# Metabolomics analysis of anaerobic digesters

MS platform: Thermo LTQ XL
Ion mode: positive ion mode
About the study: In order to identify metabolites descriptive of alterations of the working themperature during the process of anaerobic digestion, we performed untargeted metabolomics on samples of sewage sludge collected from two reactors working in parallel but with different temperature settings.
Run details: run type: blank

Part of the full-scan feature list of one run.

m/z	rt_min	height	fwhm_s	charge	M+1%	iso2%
164.107	18.60	8.4e4	7	-	-	-
164.114	18.60	5.9e4	9	-	-	-
200.018	18.60	2.5e4	9	-	-	-
286.108	18.60	1.6e4	15	-	-	-
286.121	18.60	1.3e4	43	-	-	-
474.975	18.60	8.2e3	5	-	-	-
406.202	18.60	7.8e3	14	-	-	-
141.005	18.63	9.0e3	13	-	-	-
184.045	18.63	7.7e3	14	-	-	-
287.116	18.65	8.8e4	20	-	-	-
98.975	18.65	1.7e4	12	-	-	-
82.970	18.65	1.1e4	115	-	-	-
199.180	18.66	6.4e3	9	-	-	-
158.986	18.69	1.3e4	15	-	-	-
268.103	18.69	1.1e4	27	-	-	-
344.166	18.69	8.8e3	4	-	-	-
164.098	18.69	8.1e3	11	-	-	-
59.053	18.69	6.5e3	14	-	-	-
256.948	18.69	6.1e3	12	-	-	-
153.090	18.71	1.2e4	13	-	-	-
183.047	18.71	1.2e4	8	-	-	-
398.002	18.71	1.0e4	10	-	-	-
206.991	18.71	9.3e3	16	-	-	-
164.121	18.71	8.1e3	6	-	-	-
480.279	18.72	1.2e4	17	-	-	-
240.999	18.72	1.1e4	13	-	-	-
411.321	18.72	9.0e3	22	-	-	-
140.001	18.74	3.5e5	15	-	-	-
165.109	18.74	2.1e5	24	-	-	-
81.988	18.74	5.5e4	30	-	-	-
178.125	18.74	2.4e4	10	-	-	-
326.066	18.74	1.3e4	45	-	-	-
222.004	18.74	9.2e3	18	-	-	-
81.044	18.74	8.3e3	24	-	-	-
200.042	18.74	7.5e3	6	-	-	-
146.094	18.75	2.4e4	7	-	-	-
114.091	18.75	1.7e4	25	-	-	-
547.402	18.75	1.2e4	12	-	-	-
277.477	18.75	8.5e3	5	-	-	-
124.086	18.75	8.1e3	26	-	-	-
287.116	18.77	8.9e4	9	-	-	-
364.091	18.77	1.9e4	19	-	-	-
118.086	18.77	1.4e4	7	-	-	-
306.264	18.77	1.1e4	62	-	-	-
256.952	18.77	9.6e3	15	-	-	-
199.001	18.77	6.8e3	12	-	-	-
191.022	18.77	5.9e3	6	-	-	-
166.113	18.78	1.3e4	22	-	-	-
158.987	18.78	1.2e4	7	-	-	-
391.284	18.78	1.1e4	39	-	-	-
139.991	18.78	1.1e4	14	-	-	-
168.122	18.78	8.6e3	23	-	-	-
321.131	18.80	1.2e4	12	-	-	-
165.050	18.80	1.0e4	7	-	-	-
77.071	18.81	1.7e4	16	-	-	-
114.893	18.81	7.6e3	10	-	-	-
146.099	18.83	1.1e4	38	-	-	-
207.159	18.83	9.9e3	6	-	-	-
131.162	18.83	7.1e3	8	-	-	-
164.122	18.84	1.1e4	14	-	-	-
219.037	18.84	8.9e3	11	-	-	-
193.143	18.84	8.3e3	29	-	-	-
200.018	18.86	1.4e4	13	-	-	-
326.068	18.86	1.2e4	10	-	-	-
356.352	18.86	7.9e3	8	-	-	-
655.381	18.86	6.6e3	16	-	-	-
164.125	18.87	8.4e3	7	-	-	-
288.117	18.89	1.0e4	38	-	-	-
60.057	18.89	9.7e3	22	-	-	-
200.042	18.89	8.9e3	6	-	-	-
344.167	18.90	1.3e4	9	-	-	-
59.061	18.93	3.9e4	4	-	-	-
286.108	18.93	2.0e4	10	-	-	-
120.966	18.93	8.8e3	12	-	-	-
220.021	18.96	1.0e4	9	-	-	-
109.076	18.96	9.6e3	15	-	-	-
202.027	18.96	6.8e3	13	-	-	-
77.071	18.98	2.1e4	15	-	-	-
268.099	18.98	1.2e4	7	-	-	-
56.049	18.98	6.0e3	13	-	-	-
325.073	18.99	1.8e4	7	-	-	-
140.002	19.00	3.5e5	12	-	-	-
200.019	19.00	1.8e4	11	-	-	-
286.120	19.00	1.7e4	41	-	-	-
117.113	19.00	1.3e4	10	-	-	-
114.892	19.00	9.6e3	40	-	-	-
547.403	19.00	6.4e3	4	-	-	-
130.158	19.02	7.4e4	232	-	-	-
180.978	19.02	2.0e4	49	-	-	-
165.965	19.02	1.2e4	36	-	-	-
302.305	19.02	8.1e3	30	-	-	-
172.152	19.02	7.3e3	5	-	-	-
167.964	19.02	6.6e3	17	-	-	-
195.122	19.02	6.1e3	8	-	-	-
277.477	19.03	1.2e4	13	-	-	-
507.328	19.03	1.0e4	32	-	-	-
200.042	19.03	8.7e3	18	-	-	-
325.072	19.05	1.5e4	9	-	-	-
164.120	19.05	1.4e4	9	-	-	-
256.953	19.05	9.0e3	9	-	-	-
79.991	19.06	9.2e3	7	-	-	-
69.044	19.06	5.5e3	6	-	-	-
326.068	19.08	1.7e4	10	-	-	-
286.106	19.08	1.6e4	16	-	-	-
151.096	19.08	1.0e4	16	-	-	-
59.047	19.08	8.2e3	53	-	-	-
164.093	19.08	5.4e3	9	-	-	-
124.095	19.09	2.6e4	7	-	-	-
158.154	19.09	7.7e3	5	-	-	-
328.321	19.09	5.9e3	5	-	-	-
158.985	19.11	1.1e4	9	-	-	-
81.044	19.11	9.2e3	23	-	-	-
164.128	19.11	7.0e3	10	-	-	-
378.321	19.11	6.7e3	13	-	-	-
268.103	19.12	1.2e4	21	-	-	-
242.087	19.14	1.0e4	47	-	-	-
243.287	19.15	1.3e4	31	-	-	-
184.045	19.15	1.1e4	19	-	-	-
165.115	19.15	1.1e4	44	-	-	-
198.950	19.15	9.1e3	35	-	-	-
358.368	19.17	1.2e4	85	-	-	-
256.952	19.17	9.7e3	21	-	-	-
499.373	19.18	8.7e3	11	-	-	-
95.060	19.18	8.6e3	18	-	-	-
131.162	19.21	8.3e3	5	-	-	-
202.027	19.21	7.8e3	12	-	-	-
241.049	19.23	2.1e4	48	-	-	-
131.081	19.23	5.9e3	9	-	-	-
112.895	19.24	2.2e4	26	-	-	-
463.303	19.24	1.0e4	30	-	-	-
155.154	19.24	7.7e3	29	-	-	-
289.113	19.24	7.4e3	16	-	-	-
278.955	19.24	6.3e3	20	-	-	-
135.101	19.24	6.1e3	7	-	-	-
181.028	19.26	3.5e5	34	-	-	-
118.086	19.26	2.6e4	5	-	-	-
338.967	19.26	9.9e3	43	-	-	-
60.045	19.26	9.9e3	9	-	-	-
77.071	19.27	1.6e4	9	-	-	-
158.985	19.27	1.4e4	9	-	-	-
217.049	19.27	1.1e4	56	-	-	-
365.157	19.27	7.4e3	16	-	-	-
206.991	19.27	6.2e3	13	-	-	-
98.975	19.29	1.2e4	21	-	-	-
251.185	19.29	5.2e3	11	-	-	-
158.996	19.30	1.0e5	62	-	-	-
153.090	19.30	1.2e4	41	-	-	-
199.180	19.30	8.5e3	14	-	-	-
222.005	19.30	8.2e3	13	-	-	-
286.106	19.32	1.2e4	15	-	-	-
165.109	19.33	2.1e5	4	-	-	-
200.028	19.33	8.6e3	23	-	-	-
109.076	19.33	8.5e3	5	-	-	-
377.007	19.33	7.8e3	8	-	-	-
286.123	19.35	1.2e4	22	-	-	-
184.045	19.36	7.0e3	13	-	-	-
183.047	19.38	1.4e4	34	-	-	-
59.067	19.38	9.4e3	13	-	-	-
219.037	19.38	6.2e3	10	-	-	-
165.109	19.39	2.2e5	5	-	-	-
164.107	19.39	7.2e4	11	-	-	-
112.895	19.39	2.4e4	13	-	-	-
164.140	19.39	1.5e4	25	-	-	-
164.080	19.39	1.4e4	26	-	-	-
82.970	19.39	1.2e4	109	-	-	-
114.893	19.39	1.1e4	24	-	-	-
503.376	19.39	1.0e4	27	-	-	-
325.069	19.39	8.1e3	6	-	-	-
139.990	19.39	5.3e3	7	-	-	-
356.352	19.41	7.9e3	10	-	-	-
146.093	19.44	1.5e4	10	-	-	-
286.106	19.44	1.3e4	27	-	-	-
79.990	19.44	1.2e4	13	-	-	-
124.087	19.44	1.0e4	34	-	-	-
151.096	19.44	1.0e4	10	-	-	-
194.618	19.44	9.3e3	74	-	-	-
104.107	19.45	1.2e4	40	-	-	-
463.303	19.45	8.9e3	14	-	-	-
109.076	19.45	7.1e3	17	-	-	-
79.028	19.45	5.8e3	5	-	-	-
207.159	19.47	8.8e3	28	-	-	-
212.086	19.47	8.0e3	4	-	-	-
220.021	19.48	6.7e3	10	-	-	-
166.113	19.50	1.6e4	66	-	-	-
325.073	19.50	1.6e4	30	-	-	-
268.098	19.50	1.1e4	5	-	-	-
568.332	19.50	9.7e3	29	-	-	-
165.965	19.50	8.7e3	28	-	-	-
274.237	19.50	5.8e3	9	-	-	-
222.163	19.51	6.4e3	12	-	-	-
255.989	19.51	5.4e3	9	-	-	-
480.279	19.53	1.2e4	8	-	-	-
204.141	19.53	1.2e4	32	-	-	-
507.328	19.53	1.2e4	11	-	-	-
458.350	19.54	2.0e4	10	-	-	-
165.109	19.59	2.1e5	8	-	-	-
164.120	19.59	1.5e4	12	-	-	-
141.005	19.59	1.3e4	31	-	-	-
83.060	19.59	1.2e4	13	-	-	-
164.099	19.59	1.1e4	22	-	-	-
321.131	19.59	1.0e4	25	-	-	-
139.991	19.59	9.4e3	17	-	-	-
200.019	19.59	9.3e3	12	-	-	-
199.001	19.59	8.8e3	8	-	-	-
391.225	19.59	5.2e3	6	-	-	-
101.071	19.60	7.2e4	151	-	-	-
81.988	19.60	2.9e4	4	-	-	-
98.975	19.60	9.9e3	7	-	-	-
200.042	19.60	7.9e3	6	-	-	-
164.094	19.60	7.1e3	5	-	-	-
406.202	19.62	1.1e4	35	-	-	-
278.955	19.62	8.1e3	9	-	-	-
198.950	19.62	7.0e3	11	-	-	-
117.114	19.65	1.1e4	7	-	-	-
165.109	19.68	2.6e5	4	-	-	-
459.350	19.68	1.0e4	14	-	-	-
436.254	19.68	6.2e3	6	-	-	-
326.066	19.69	1.1e4	4	-	-	-
81.987	19.71	2.7e4	6	-	-	-
151.096	19.71	1.2e4	7	-	-	-
212.086	19.71	8.3e3	15	-	-	-
166.116	19.71	7.3e3	13	-	-	-
202.019	19.72	7.2e3	18	-	-	-
164.106	19.74	7.9e4	12	-	-	-
286.121	19.74	1.8e4	8	-	-	-
286.107	19.74	1.6e4	13	-	-	-
98.975	19.74	1.4e4	17	-	-	-
200.027	19.74	1.2e4	16	-	-	-
302.305	19.74	9.9e3	20	-	-	-
326.067	19.75	1.6e4	18	-	-	-
306.263	19.75	8.9e3	10	-	-	-
277.477	19.75	7.5e3	7	-	-	-
503.376	19.77	9.5e3	32	-	-	-
96.921	19.78	7.7e3	6	-	-	-
267.172	19.78	7.1e3	17	-	-	-
112.895	19.80	2.6e4	34	-	-	-
107.055	19.80	6.0e3	4	-	-	-
325.072	19.81	1.6e4	16	-	-	-
419.276	19.83	8.5e3	5	-	-	-
256.939	19.83	5.5e3	4	-	-	-
158.986	19.84	1.3e4	30	-	-	-
81.044	19.84	9.0e3	7	-	-	-
243.287	19.84	8.2e3	22	-	-	-
98.975	19.86	1.1e4	5	-	-	-
56.049	19.86	6.8e3	15	-	-	-
200.042	19.86	6.7e3	8	-	-	-
81.987	19.87	4.6e4	17	-	-	-
114.091	19.87	1.7e4	28	-	-	-
83.060	19.87	1.6e4	5	-	-	-
195.122	19.87	7.6e3	13	-	-	-
165.109	19.89	2.5e5	16	-	-	-
164.122	19.89	1.4e4	17	-	-	-
200.019	19.89	1.3e4	10	-	-	-
325.072	19.89	1.2e4	6	-	-	-
104.107	19.89	1.0e4	40	-	-	-
194.117	19.89	9.7e3	6	-	-	-
256.953	19.89	7.4e3	17	-	-	-
192.141	19.90	5.4e4	115	-	-	-
105.042	19.90	8.7e3	17	-	-	-
289.113	19.90	8.6e3	17	-	-	-
287.117	19.92	1.1e5	82	-	-	-
268.096	19.92	2.4e4	15	-	-	-
268.103	19.92	1.4e4	21	-	-	-
167.110	19.92	1.2e4	50	-	-	-
237.979	19.92	9.9e3	38	-	-	-
207.159	19.92	9.1e3	12	-	-	-
77.004	19.92	8.6e3	7	-	-	-
391.224	19.92	7.5e3	18	-	-	-
95.024	19.92	6.1e3	13	-	-	-
140.001	19.93	2.9e5	10	-	-	-
286.121	19.93	1.5e4	30	-	-	-
480.279	19.93	8.4e3	19	-	-	-
198.950	19.93	7.8e3	12	-	-	-
356.352	19.95	8.0e3	12	-	-	-
164.079	19.96	1.7e4	13	-	-	-
546.400	19.96	1.7e4	7	-	-	-
326.066	19.96	1.5e4	45	-	-	-
151.096	19.96	9.6e3	11	-	-	-
316.002	19.96	9.4e3	12	-	-	-
95.060	19.96	6.9e3	8	-	-	-
325.073	19.99	1.7e4	12	-	-	-
114.091	19.99	1.6e4	19	-	-	-
165.965	19.99	9.1e3	30	-	-	-
61.047	19.99	7.5e3	17	-	-	-
120.966	20.01	1.2e4	15	-	-	-
183.047	20.02	1.8e4	12	-	-	-
60.057	20.02	1.3e4	15	-	-	-
124.095	20.02	1.2e4	7	-	-	-
114.893	20.02	1.0e4	40	-	-	-
139.990	20.02	9.6e3	31	-	-	-
118.086	20.04	3.2e4	47	-	-	-
124.086	20.04	8.4e3	42	-	-	-
193.143	20.04	7.0e3	20	-	-	-
328.321	20.05	8.8e3	21	-	-	-
286.108	20.06	1.8e4	4	-	-	-
286.120	20.06	1.6e4	25	-	-	-
267.172	20.06	1.1e4	12	-	-	-
146.094	20.08	1.9e4	13	-	-	-
163.133	20.08	6.4e3	12	-	-	-
207.159	20.08	5.8e3	20	-	-	-
378.321	20.08	5.2e3	6	-	-	-
302.305	20.09	1.2e4	23	-	-	-
80.993	20.11	1.4e4	8	-	-	-
524.305	20.11	1.2e4	45	-	-	-
155.154	20.11	8.7e3	37	-	-	-
158.983	20.11	8.7e3	21	-	-	-
195.122	20.11	8.5e3	10	-	-	-
251.185	20.11	5.8e3	5	-	-	-
193.143	20.12	7.1e3	7	-	-	-
277.105	20.14	8.6e3	18	-	-	-
212.087	20.15	8.7e3	29	-	-	-
194.117	20.15	8.7e3	42	-	-	-
69.044	20.15	6.0e3	6	-	-	-
166.114	20.17	1.9e4	5	-	-	-
77.071	20.17	1.8e4	14	-	-	-
326.068	20.17	1.6e4	15	-	-	-
325.073	20.17	1.4e4	16	-	-	-
98.975	20.17	1.4e4	4	-	-	-
198.950	20.17	8.1e3	13	-	-	-
95.060	20.17	6.6e3	8	-	-	-
316.002	20.17	6.6e3	7	-	-	-
321.131	20.18	7.6e3	12	-	-	-
112.896	20.20	1.4e4	6	-	-	-
109.076	20.20	9.8e3	24	-	-	-
208.990	20.20	5.5e3	6	-	-	-
146.093	20.21	2.7e4	16	-	-	-
192.141	20.23	6.1e4	68	-	-	-
414.323	20.23	1.6e4	11	-	-	-
463.302	20.23	1.2e4	56	-	-	-
411.321	20.23	1.1e4	55	-	-	-
158.985	20.23	9.9e3	15	-	-	-
202.027	20.23	5.6e3	6	-	-	-
200.018	20.24	1.1e4	48	-	-	-
365.157	20.24	6.5e3	6	-	-	-
590.425	20.26	1.3e4	12	-	-	-
139.990	20.26	1.1e4	16	-	-	-
98.975	20.26	1.1e4	9	-	-	-
64.015	20.27	1.3e5	60	-	-	-
164.117	20.27	3.2e4	7	-	-	-
330.336	20.27	1.9e4	7	-	-	-
480.280	20.27	9.6e3	11	-	-	-
482.405	20.27	6.3e3	5	-	-	-
286.122	20.29	1.2e4	13	-	-	-
164.106	20.30	6.9e4	14	-	-	-
141.005	20.30	1.0e4	30	-	-	-
288.118	20.30	9.4e3	9	-	-	-
200.027	20.30	8.4e3	9	-	-	-
217.049	20.30	8.1e3	7	-	-	-
240.999	20.30	7.2e3	6	-	-	-
112.895	20.33	3.0e4	42	-	-	-
98.975	20.33	1.2e4	7	-	-	-
507.329	20.33	7.7e3	8	-	-	-
163.132	20.33	5.4e3	4	-	-	-
391.284	20.35	1.2e4	44	-	-	-
204.141	20.35	8.5e3	11	-	-	-
130.059	20.35	5.4e3	13	-	-	-
81.044	20.36	1.1e4	35	-	-	-
338.967	20.36	7.0e3	9	-	-	-
79.990	20.38	7.4e3	7	-	-	-
286.107	20.39	1.1e4	10	-	-	-
184.045	20.41	8.7e3	6	-	-	-
80.993	20.42	8.0e3	7	-	-	-
60.057	20.42	7.9e3	8	-	-	-
325.073	20.45	1.3e4	22	-	-	-
268.102	20.45	1.3e4	7	-	-	-
158.985	20.45	9.3e3	42	-	-	-
328.321	20.45	5.9e3	4	-	-	-
77.071	20.47	1.8e4	19	-	-	-
378.321	20.47	9.5e3	14	-	-	-
56.049	20.47	7.5e3	4	-	-	-
277.104	20.48	1.1e4	9	-	-	-
480.280	20.48	9.2e3	7	-	-	-
204.995	20.50	9.8e3	41	-	-	-
151.096	20.53	1.1e4	15	-	-	-
326.067	20.54	1.3e4	22	-	-	-
459.350	20.54	8.6e3	11	-	-	-
158.986	20.54	8.3e3	37	-	-	-
140.001	20.56	2.0e5	10	1	4	-
117.113	20.56	2.4e4	33	-	-	-
164.121	20.57	1.2e4	26	-	-	-
399.999	20.59	9.1e3	10	-	-	-
143.994	20.59	6.3e3	9	-	-	-
198.950	20.59	6.0e3	8	-	-	-
131.162	20.59	5.5e3	7	-	-	-
107.055	20.59	5.4e3	6	-	-	-
130.058	20.59	5.1e3	6	-	-	-
146.094	20.60	1.6e4	10	-	-	-
114.091	20.60	1.2e4	10	-	-	-
80.993	20.60	1.0e4	5	-	-	-
289.113	20.60	8.8e3	31	-	-	-
118.086	20.62	3.6e4	13	-	-	-
114.893	20.62	8.4e3	21	-	-	-
109.076	20.62	8.0e3	16	-	-	-
140.002	20.63	2.2e5	12	-	-	-
81.988	20.63	2.9e4	18	-	-	-
503.376	20.63	1.0e4	36	-	-	-
168.123	20.65	6.0e3	8	-	-	-
165.109	20.66	2.9e5	5	-	-	-
164.106	20.66	6.9e4	4	-	-	-
286.120	20.66	1.4e4	14	-	-	-
